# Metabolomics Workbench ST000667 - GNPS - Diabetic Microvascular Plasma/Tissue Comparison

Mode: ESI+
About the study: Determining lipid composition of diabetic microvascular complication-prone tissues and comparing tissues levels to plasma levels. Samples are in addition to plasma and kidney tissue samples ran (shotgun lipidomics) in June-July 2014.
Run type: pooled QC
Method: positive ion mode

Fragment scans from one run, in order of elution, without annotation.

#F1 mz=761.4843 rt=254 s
      mass  INTENSITY
  163.1106          1
  179.1058          5
  203.1434          2
  219.1743         95
  632.3315          2
  688.3965          3
  701.3825          2
  744.4544         11
  761.4849        100

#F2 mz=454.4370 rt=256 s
      mass  INTENSITY
   59.0628         29
  113.0666          3
  135.1152          4
  141.0887          7
  149.0232         24
  259.0641          4
  260.0722          4
  301.1365          7
  339.2935          9
  394.2236          8
  413.2646        100
  419.2586         12
  419.3807          7
  437.2508          4
  437.3738          4
  437.4076          4
  437.4373          4
  454.4390         56

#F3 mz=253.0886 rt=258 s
      mass  INTENSITY
   59.0634         35
   88.9375          3
  114.9533          3
  116.9684         80
  118.9831          2
  134.9786          7
  152.9895          3
  195.0366        100
  253.0902          9

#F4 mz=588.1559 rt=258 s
      mass  INTENSITY
  135.0613         25
  197.0806          9
  326.9672         86
  341.0122          6
  386.9994         26
  388.9795         34
  394.0782         20
  403.0325         30
  405.0063         14
  415.0435         47
  421.0392          9
  465.0515         59
  477.0536        100
  481.0800         36
  493.0658          5
  493.0893         35
  553.1315          8
  588.1584         19

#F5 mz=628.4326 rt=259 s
      mass  INTENSITY
  177.0920         44
  207.0339          9
  223.0626         21
  267.0001         11
  281.0507         21
  297.0901         15
  341.0119         18
  355.0732        100
  371.0998         90
  415.2420         11
  429.0875         29
  445.1149         27
  503.1277          7
  569.3477         14
  569.3679         10
  593.1533         21
  611.1652          8
  611.4208         23

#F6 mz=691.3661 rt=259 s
      mass  INTENSITY
   59.0612         15
   59.0689          3
  282.0525         12
  356.0706          6
  631.0903         13
  656.1193         35
  674.1218         25
  691.3602        100

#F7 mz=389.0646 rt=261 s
      mass  INTENSITY
  116.9681         25
  134.9769          3
  152.9904          3
  195.0357        100
  220.9713          1
  310.9928          2
  371.0536         22
  389.0591          5

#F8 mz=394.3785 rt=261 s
      mass  INTENSITY
   59.0628        100
   85.0678          8
   89.0620         17
  133.0837         13
  146.8701         14
  149.0210         18
  190.9345          4
  195.1208         68
  227.1968         20
  232.9820         42
  250.9942         14
  293.0058         22
  377.3473         45

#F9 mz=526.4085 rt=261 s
      mass  INTENSITY
   89.0596          2
  133.0652         28
  133.0867          3
  177.0897        100
  327.1847         63
  357.0895          2
  509.1061          9
  509.3789         10

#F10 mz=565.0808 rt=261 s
      mass  INTENSITY
  116.9653          1
  134.9791          2
  178.0337          1
  195.0354         22
  252.9548          2
  268.9534          2
  286.9536          1
  295.0038          3
  310.9966          6
  329.0031         14
  353.0380          3
  371.0522        100
  565.0782          6

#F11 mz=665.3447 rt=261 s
      mass  INTENSITY
   59.0623          2
  119.0855         19
  133.0650         10
  133.0729          8
  161.0893          2
  235.1454          6
  237.1662         29
  307.1191         10
  429.1717          6
  430.0917          3
  531.2635         25
  561.5370         10
  570.0841         10
  583.3665          4
  665.3391         55
  665.3499        100

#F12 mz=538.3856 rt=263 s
      mass  INTENSITY
  190.9991          2
  207.0315         29
  209.0111          5
  223.0632        100
  225.0427         17
  265.0181          2
  281.0509         65
  297.0812         10
  299.0616         32
  326.9633          2
  397.3670         16
  415.0366          6
  431.0649          4
  477.3287          2
  503.1083          8
  520.3760          5
  521.1169         35
  538.3876         24
